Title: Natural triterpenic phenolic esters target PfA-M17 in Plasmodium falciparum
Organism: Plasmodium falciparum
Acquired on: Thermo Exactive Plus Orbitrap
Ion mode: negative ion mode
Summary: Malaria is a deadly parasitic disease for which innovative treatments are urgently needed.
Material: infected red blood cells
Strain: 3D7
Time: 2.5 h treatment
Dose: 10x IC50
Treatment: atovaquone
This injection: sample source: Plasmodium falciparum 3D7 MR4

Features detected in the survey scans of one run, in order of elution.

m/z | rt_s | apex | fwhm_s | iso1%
233.077 | 283 | 1.6e6 | 20 | 9
132.030 | 283 | 7.1e5 | 22 | -
87.045 | 286 | 5.3e6 | 3 | 5
192.033 | 286 | 5.2e5 | 14 | 6
87.045 | 289 | 5.1e6 | 3 | -
87.045 | 290 | 5.2e6 | 3 | -
547.119 | 290 | 3.0e6 | 16 | 19
87.045 | 291 | 5.2e6 | 3 | -
487.099 | 291 | 6.2e5 | 13 | -
119.035 | 293 | 5.9e5 | 23 | -
141.016 | 296 | 5.1e6 | 19 | -
116.928 | 300 | 1.2e6 | 10 | -
96.969 | 300 | 9.9e5 | 8 | -
155.001 | 300 | 7.6e5 | 68 | 3
217.002 | 302 | 2.6e6 | 124 | -
290.098 | 302 | 2.0e6 | 14 | 11
174.956 | 302 | 6.7e5 | 45 | -
418.831 | 302 | 6.5e5 | 120 | -
223.019 | 302 | 6.4e5 | 68 | -
116.928 | 304 | 1.2e6 | 2 | -
116.928 | 307 | 1.2e6 | 8 | -
333.058 | 307 | 2.6e6 | 15 | 11
272.088 | 309 | 2.3e6 | 16 | 12
179.055 | 310 | 5.1e6 | 4 | -
141.016 | 311 | 4.2e6 | 5 | -
384.097 | 314 | 7.2e5 | 9 | 15
258.037 | 316 | 4.8e6 | 22 | 7
135.029 | 317 | 1.2e6 | 2 | -
196.053 | 319 | 4.6e6 | 8 | 2
437.069 | 319 | 6.5e5 | 8 | 17
391.108 | 320 | 2.2e6 | 5 | 15
277.053 | 320 | 1.5e6 | 9 | -
165.040 | 321 | 5.5e5 | 8 | 7
195.046 | 321 | 5.4e5 | 4 | 7
105.019 | 322 | 5.0e5 | 2 | -
475.124 | 322 | 1.2e6 | 6 | 16
135.029 | 324 | 4.8e6 | 3 | -
274.104 | 324 | 9.4e5 | 10 | 12
105.019 | 324 | 6.5e5 | 3 | 4
141.016 | 326 | 4.3e6 | 3 | -
116.928 | 327 | 1.2e6 | 27 | -
467.033 | 327 | 1.6e6 | 21 | 12
176.056 | 327 | 1.4e6 | 5 | 7
141.016 | 329 | 4.5e6 | 2 | -
247.093 | 331 | 4.2e6 | 6 | 10
272.053 | 332 | 1.0e6 | 17 | 9
174.956 | 333 | 6.2e5 | 16 | -
267.071 | 341 | 2.7e6 | 10 | 10
141.016 | 345 | 5.4e6 | 4 | -
231.098 | 347 | 1.3e6 | 21 | 10
155.001 | 349 | 7.4e5 | 52 | -
116.928 | 351 | 1.1e6 | 5 | -
438.235 | 351 | 7.6e5 | 31 | -
232.974 | 352 | 6.4e5 | 121 | -
223.019 | 353 | 7.5e5 | 37 | -
201.025 | 354 | 7.0e5 | 47 | 13
249.977 | 356 | 6.7e5 | 129 | 8
208.912 | 357 | 8.3e5 | 3 | -
257.878 | 357 | 6.0e5 | 3 | -
87.045 | 364 | 4.9e6 | 4 | -
87.045 | 369 | 4.5e6 | 10 | -
87.045 | 370 | 4.0e6 | 2 | -
178.972 | 370 | 2.7e6 | 17 | 3
140.976 | 371 | 1.2e6 | 6 | -
160.935 | 371 | 5.2e5 | 49 | -
98.973 | 372 | 5.1e5 | 5 | -
216.928 | 372 | 2.1e6 | 16 | -
174.946 | 372 | 1.1e6 | 14 | -
98.973 | 374 | 6.3e5 | 2 | -
140.976 | 375 | 1.5e6 | 5 | -
314.904 | 375 | 1.4e6 | 24 | -
196.950 | 375 | 8.1e5 | 5 | -
160.935 | 376 | 5.1e5 | 24 | -
245.042 | 378 | 1.5e6 | 17 | 8
412.881 | 378 | 1.5e6 | 25 | -
116.928 | 379 | 1.5e6 | 23 | -
174.946 | 379 | 7.8e5 | 8 | -
119.034 | 379 | 7.3e5 | 24 | -
156.990 | 379 | 9.2e5 | 9 | -
262.048 | 380 | 5.1e6 | 8 | 11
510.857 | 380 | 8.8e5 | 23 | -
174.956 | 381 | 5.7e5 | 10 | -
196.894 | 381 | 1.1e6 | 13 | -
158.925 | 381 | 5.7e5 | 8 | -
165.074 | 383 | 1.8e6 | 2 | -
98.973 | 384 | 1.6e6 | 7 | -
216.927 | 384 | 1.2e6 | 17 | -
194.941 | 384 | 7.4e5 | 9 | -
220.942 | 384 | 5.6e5 | 5 | -
196.894 | 385 | 1.0e6 | 3 | -
96.996 | 385 | 5.0e5 | 3 | -
96.995 | 385 | 5.7e5 | 2 | -
194.942 | 386 | 1.2e6 | 5 | -
158.925 | 387 | 8.9e5 | 5 | -
194.941 | 388 | 1.2e6 | 6 | -
196.894 | 388 | 9.9e5 | 6 | -
141.016 | 388 | 8.1e5 | 13 | -
292.914 | 388 | 5.5e5 | 11 | -
98.973 | 388 | 2.1e6 | 5 | -
96.962 | 389 | 7.0e5 | 2 | -
96.975 | 389 | 6.0e5 | 7 | -
267.072 | 389 | 5.8e5 | 6 | -
116.928 | 391 | 1.7e6 | 14 | -
158.925 | 391 | 1.0e6 | 6 | -
178.972 | 392 | 9.4e5 | 27 | -
174.946 | 393 | 6.4e5 | 3 | -
96.959 | 393 | 5.7e5 | 3 | -
96.995 | 393 | 8.7e5 | 5 | -
292.914 | 393 | 6.3e5 | 10 | -
96.962 | 393 | 5.7e5 | 4 | -
292.915 | 395 | 8.1e5 | 9 | -
116.928 | 395 | 1.9e6 | 2 | -
140.976 | 396 | 3.0e6 | 11 | -
139.980 | 396 | 7.9e5 | 16 | -
194.871 | 399 | 5.7e5 | 9 | -
98.973 | 399 | 3.2e6 | 12 | -
194.949 | 399 | 3.1e6 | 6 | -
194.941 | 399 | 2.3e6 | 10 | -
292.914 | 399 | 1.5e6 | 10 | -
194.926 | 399 | 6.7e5 | 3 | -
194.941 | 400 | 3.1e6 | 7 | -
174.946 | 400 | 7.2e5 | 35 | -
156.990 | 401 | 2.4e6 | 6 | -
116.928 | 401 | 1.6e6 | 5 | -
178.939 | 401 | 8.8e5 | 21 | -
98.973 | 401 | 3.2e6 | 2 | -
140.976 | 401 | 3.1e6 | 6 | -
196.950 | 402 | 4.2e6 | 17 | -
294.926 | 402 | 3.4e6 | 17 | -
122.966 | 404 | 9.1e5 | 28 | -
139.980 | 405 | 8.3e5 | 7 | -
140.976 | 406 | 3.6e6 | 6 | -
132.946 | 406 | 5.6e5 | 14 | -
178.939 | 408 | 9.9e5 | 7 | -
194.871 | 408 | 8.5e5 | 11 | -
156.990 | 409 | 3.0e6 | 9 | -
292.915 | 409 | 1.9e6 | 4 | -
684.828 | 409 | 1.4e6 | 41 | -
140.976 | 410 | 3.4e6 | 3 | -
119.034 | 410 | 1.0e6 | 9 | -
122.966 | 410 | 8.9e5 | 13 | -
139.980 | 410 | 8.0e5 | 3 | -
390.911 | 410 | 5.0e5 | 10 | -
247.092 | 411 | 2.0e6 | 24 | 12
392.903 | 411 | 1.5e6 | 44 | -
97.973 | 411 | 6.6e5 | 37 | -
292.914 | 411 | 2.0e6 | 2 | -
158.925 | 411 | 1.0e6 | 5 | -
294.926 | 412 | 4.5e6 | 30 | -
345.069 | 412 | 1.2e6 | 20 | 13
194.966 | 412 | 9.3e5 | 3 | -
194.950 | 412 | 5.0e6 | 3 | -
292.930 | 412 | 2.1e6 | 7 | -
292.933 | 412 | 5.3e5 | 23 | -
220.942 | 413 | 1.1e6 | 46 | -
194.965 | 413 | 9.9e5 | 4 | -
98.973 | 413 | 3.9e6 | 5 | -
293.926 | 413 | 7.8e5 | 39 | -
304.114 | 414 | 5.5e5 | 18 | -
586.852 | 416 | 4.4e6 | 43 | -
176.932 | 417 | 8.1e5 | 4 | -
98.973 | 417 | 4.0e6 | 5 | -
178.939 | 417 | 1.2e6 | 19 | -
176.939 | 419 | 1.2e6 | 5 | -
176.940 | 419 | 6.1e5 | 3 | -
158.925 | 421 | 9.9e5 | 15 | -
206.085 | 421 | 9.4e5 | 5 | 8
194.965 | 421 | 9.2e5 | 8 | -
194.927 | 421 | 7.4e5 | 2 | -
531.124 | 421 | 5.8e5 | 5 | 18
176.056 | 421 | 6.6e5 | 23 | -
481.089 | 421 | 5.5e5 | 5 | 20
292.915 | 422 | 1.4e6 | 11 | -
140.976 | 423 | 3.4e6 | 5 | -
194.942 | 423 | 3.0e6 | 5 | -
194.941 | 423 | 2.4e6 | 10 | -
116.928 | 423 | 1.6e6 | 7 | -
132.946 | 423 | 6.2e5 | 21 | -
194.950 | 423 | 4.4e6 | 8 | -
98.973 | 423 | 3.3e6 | 3 | -
194.951 | 423 | 2.3e6 | 3 | -
194.952 | 423 | 1.3e6 | 3 | -
176.938 | 423 | 9.9e5 | 10 | -
195.020 | 423 | 8.3e5 | 7 | -
122.966 | 424 | 1.0e6 | 10 | -
194.926 | 425 | 8.5e5 | 3 | -
96.962 | 425 | 1.6e6 | 4 | -
96.995 | 425 | 1.5e6 | 2 | -
96.976 | 425 | 1.2e6 | 2 | -
194.966 | 425 | 6.7e5 | 4 | -
96.957 | 425 | 5.5e5 | 4 | -
176.932 | 427 | 5.6e5 | 3 | -
116.928 | 428 | 1.5e6 | 18 | -
195.021 | 428 | 6.4e5 | 11 | -
139.980 | 429 | 1.1e6 | 22 | -
119.034 | 429 | 1.0e6 | 2 | -
429.056 | 430 | 2.2e6 | 6 | 13
292.914 | 430 | 8.3e5 | 11 | -
178.939 | 430 | 7.5e5 | 13 | -
140.976 | 431 | 4.1e6 | 9 | -
194.871 | 431 | 6.2e5 | 9 | -
245.042 | 432 | 2.4e6 | 29 | -
178.972 | 432 | 1.0e6 | 15 | -
261.025 | 432 | 6.2e5 | 8 | 9
423.029 | 433 | 6.5e5 | 6 | 10
519.050 | 434 | 8.1e5 | 8 | 16
650.928 | 434 | 6.6e5 | 11 | 12
292.915 | 435 | 7.3e5 | 5 | -
552.951 | 435 | 1.9e6 | 10 | 8
325.114 | 435 | 1.7e6 | 7 | 16
178.972 | 435 | 1.2e6 | 4 | -
423.091 | 436 | 1.9e6 | 7 | 15
139.980 | 436 | 9.1e5 | 3 | -
96.996 | 436 | 6.8e5 | 3 | -
98.973 | 436 | 1.9e6 | 5 | -
174.946 | 437 | 5.9e5 | 9 | -
140.976 | 437 | 4.3e6 | 7 | -
119.034 | 437 | 1.0e6 | 4 | -
98.973 | 438 | 1.7e6 | 3 | -
220.942 | 439 | 1.2e6 | 6 | -
103.040 | 439 | 5.9e5 | 22 | -
156.990 | 439 | 1.3e6 | 8 | -
140.976 | 440 | 4.2e6 | 12 | -
141.016 | 440 | 1.7e6 | 9 | -
220.942 | 440 | 1.2e6 | 2 | -
139.980 | 440 | 9.2e5 | 5 | -
174.946 | 440 | 7.8e5 | 3 | -
89.024 | 441 | 5.2e5 | 2 | -
103.040 | 441 | 5.5e5 | 2 | -
412.881 | 444 | 1.4e6 | 14 | -
510.857 | 444 | 6.8e5 | 15 | -
174.946 | 444 | 8.8e5 | 13 | -
216.927 | 445 | 1.9e6 | 16 | -
122.966 | 445 | 1.1e6 | 6 | -
286.165 | 445 | 5.5e5 | 5 | 16
314.904 | 446 | 1.3e6 | 17 | -
211.000 | 446 | 7.9e5 | 10 | -
158.118 | 446 | 8.1e5 | 20 | 9
202.144 | 446 | 5.7e5 | 18 | 12
141.016 | 447 | 4.0e6 | 9 | -
178.972 | 447 | 2.7e6 | 20 | 2
116.928 | 447 | 1.2e6 | 11 | -
103.040 | 447 | 1.2e6 | 5 | -
89.024 | 447 | 1.0e6 | 15 | 3
211.000 | 447 | 7.5e5 | 6 | 6
130.944 | 447 | 5.3e5 | 42 | -
119.034 | 448 | 1.2e6 | 8 | -
261.028 | 448 | 9.0e5 | 16 | 7
193.035 | 448 | 8.9e5 | 15 | 7
177.040 | 448 | 7.3e5 | 6 | -
236.077 | 448 | 5.1e5 | 11 | 9
110.975 | 449 | 6.0e5 | 18 | -
260.025 | 450 | 1.2e6 | 15 | -
204.123 | 450 | 9.2e5 | 6 | 10
274.104 | 451 | 2.4e6 | 8 | 12
153.103 | 451 | 9.0e5 | 8 | 9
372.080 | 451 | 6.8e5 | 8 | -
141.016 | 452 | 4.4e6 | 10 | -
387.009 | 453 | 3.7e6 | 6 | 8
349.053 | 453 | 1.1e6 | 6 | 11
484.985 | 453 | 5.4e5 | 6 | 8
402.090 | 455 | 2.1e6 | 7 | 11
121.031 | 455 | 5.1e5 | 24 | -
288.217 | 455 | 8.2e5 | 5 | 18
285.254 | 455 | 7.1e5 | 5 | 16
150.055 | 456 | 9.7e5 | 5 | 9
141.016 | 457 | 4.6e6 | 7 | 5
326.988 | 457 | 2.6e6 | 7 | 6
217.002 | 457 | 1.3e6 | 18 | 8
172.134 | 458 | 6.0e5 | 6 | 10
132.946 | 460 | 3.6e6 | 3 | -
289.212 | 461 | 2.2e6 | 10 | 15
154.928 | 461 | 1.4e6 | 5 | -
265.168 | 461 | 3.6e6 | 5 | 13
134.943 | 461 | 1.3e6 | 7 | -
229.082 | 461 | 5.9e5 | 12 | 11
132.946 | 462 | 4.3e6 | 5 | -
272.088 | 462 | 1.7e6 | 5 | 11
280.238 | 462 | 5.1e5 | 4 | 18
134.894 | 463 | 1.0e6 | 9 | -
214.113 | 463 | 1.8e6 | 5 | 9
177.040 | 463 | 1.1e6 | 15 | -
316.215 | 463 | 8.3e5 | 4 | 17
197.807 | 464 | 4.9e6 | 5 | 2
195.810 | 464 | 4.0e6 | 4 | 2
250.157 | 464 | 1.1e6 | 5 | 13
174.956 | 464 | 7.9e5 | 6 | -
270.139 | 464 | 7.1e5 | 5 | 14
286.134 | 464 | 6.4e5 | 5 | 13
201.801 | 464 | 5.1e5 | 5 | -
96.969 | 464 | 5.1e6 | 3 | -
87.045 | 465 | 4.5e6 | 4 | -
268.982 | 466 | 2.4e6 | 6 | 4
319.042 | 466 | 7.3e5 | 6 | 9
343.019 | 466 | 4.2e6 | 4 | 7
326.064 | 466 | 8.6e5 | 6 | 10
206.982 | 467 | 2.7e6 | 5 | 3
172.009 | 467 | 2.4e6 | 5 | 1
177.040 | 467 | 1.4e6 | 4 | -
228.964 | 467 | 8.8e5 | 5 | 3
204.091 | 468 | 8.2e5 | 13 | -
146.045 | 469 | 1.7e6 | 2 | -
87.045 | 469 | 4.4e6 | 2 | -
177.040 | 469 | 1.4e6 | 6 | 7
174.956 | 469 | 5.1e5 | 4 | -
229.011 | 470 | 4.1e6 | 7 | 6
96.969 | 470 | 3.1e6 | 6 | -
201.100 | 470 | 6.0e5 | 11 | -
87.045 | 470 | 4.4e6 | 2 | -
87.045 | 472 | 4.3e6 | 5 | -
125.001 | 472 | 2.1e6 | 2 | -
289.032 | 472 | 1.0e6 | 5 | 9
147.049 | 473 | 5.8e5 | 3 | 15
96.969 | 473 | 2.7e6 | 5 | -
322.043 | 473 | 7.4e5 | 4 | 9
195.810 | 474 | 1.1e6 | 2 | -
199.804 | 474 | 6.8e5 | 3 | -
125.001 | 474 | 4.2e6 | 6 | 3
90.027 | 474 | 3.7e6 | 5 | -
259.021 | 474 | 2.4e6 | 3 | 7
126.998 | 476 | 1.4e6 | 7 | 4
226.144 | 476 | 6.6e5 | 9 | -
201.100 | 476 | 6.2e5 | 9 | -
260.087 | 476 | 5.7e5 | 5 | 13
290.087 | 476 | 5.5e5 | 8 | 13
157.025 | 479 | 2.2e6 | 2 | -
87.045 | 480 | 4.0e6 | 4 | -
260.153 | 480 | 3.6e6 | 19 | -
96.969 | 480 | 1.7e6 | 3 | -
233.077 | 480 | 1.6e6 | 6 | 8
113.035 | 481 | 2.2e6 | 2 | -
203.067 | 482 | 7.7e5 | 5 | 9
113.035 | 483 | 5.3e6 | 5 | 4
87.045 | 483 | 4.4e6 | 4 | -
197.807 | 483 | 1.3e6 | 7 | -
315.057 | 483 | 1.1e6 | 5 | 10
87.045 | 484 | 4.5e6 | 2 | -
211.000 | 485 | 6.8e5 | 2 | -
128.035 | 486 | 2.7e6 | 2 | -
110.985 | 486 | 1.6e6 | 2 | -
141.016 | 486 | 6.3e5 | 2 | -
246.977 | 487 | 2.1e6 | 6 | 5
370.009 | 487 | 1.6e6 | 6 | 13
197.807 | 487 | 3.4e6 | 4 | -
195.810 | 487 | 2.6e6 | 4 | 2
211.000 | 487 | 2.2e6 | 6 | 6
126.019 | 487 | 1.8e6 | 2 | -
199.804 | 487 | 1.6e6 | 5 | 3
155.001 | 488 | 2.1e6 | 8 | 3
134.894 | 488 | 1.5e6 | 27 | -
204.091 | 488 | 9.9e5 | 35 | -
201.100 | 488 | 7.5e5 | 30 | -
122.975 | 488 | 6.8e5 | 9 | -
164.011 | 489 | 4.9e6 | 3 | 6
129.038 | 489 | 4.0e6 | 3 | 14
126.019 | 489 | 3.4e6 | 4 | 5
334.032 | 489 | 3.0e6 | 6 | 12
180.006 | 489 | 5.2e5 | 5 | -
129.038 | 490 | 5.3e6 | 5 | 2
103.040 | 490 | 8.7e5 | 3 | -
240.027 | 490 | 4.3e6 | 5 | 7
222.977 | 491 | 5.2e6 | 6 | 2
208.961 | 491 | 1.4e6 | 9 | -
148.958 | 492 | 1.5e6 | 9 | -
334.969 | 492 | 7.0e5 | 6 | -
190.951 | 492 | 6.3e5 | 7 | -
146.961 | 492 | 4.0e6 | 5 | -
168.943 | 493 | 1.6e6 | 9 | -
154.992 | 493 | 9.0e5 | 8 | -
192.988 | 493 | 8.5e5 | 8 | 4
170.940 | 493 | 6.0e5 | 8 | -
96.969 | 493 | 4.1e6 | 2 | -
171.006 | 493 | 1.6e6 | 13 | 3
287.051 | 495 | 1.1e6 | 5 | 11
103.040 | 496 | 2.0e6 | 6 | -
119.034 | 496 | 9.7e5 | 98 | -
321.230 | 496 | 5.9e5 | 30 | 20
184.001 | 499 | 1.6e6 | 8 | 3
229.011 | 499 | 1.3e6 | 8 | 6
216.092 | 500 | 2.6e6 | 28 | -
103.040 | 500 | 2.3e6 | 6 | -
218.089 | 500 | 1.8e6 | 23 | -
267.065 | 500 | 1.4e6 | 13 | 8
265.168 | 500 | 6.3e5 | 30 | -
197.039 | 500 | 6.0e5 | 31 | -
286.151 | 500 | 5.2e5 | 26 | -
249.054 | 503 | 4.3e6 | 6 | 9
154.928 | 506 | 8.6e5 | 24 | -
96.969 | 507 | 4.6e6 | 5 | -
92.928 | 508 | 1.4e6 | 24 | -
284.154 | 508 | 7.5e5 | 26 | -
239.058 | 508 | 2.0e6 | 6 | 11
94.925 | 508 | 8.7e5 | 24 | -
283.069 | 511 | 2.0e6 | 7 | 11
168.990 | 512 | 5.4e6 | 5 | -
215.032 | 512 | 6.0e5 | 9 | 7
116.893 | 513 | 1.5e6 | 2 | -
116.972 | 513 | 1.4e6 | 26 | -
114.895 | 513 | 1.3e6 | 3 | -
223.019 | 513 | 1.1e6 | 21 | 7
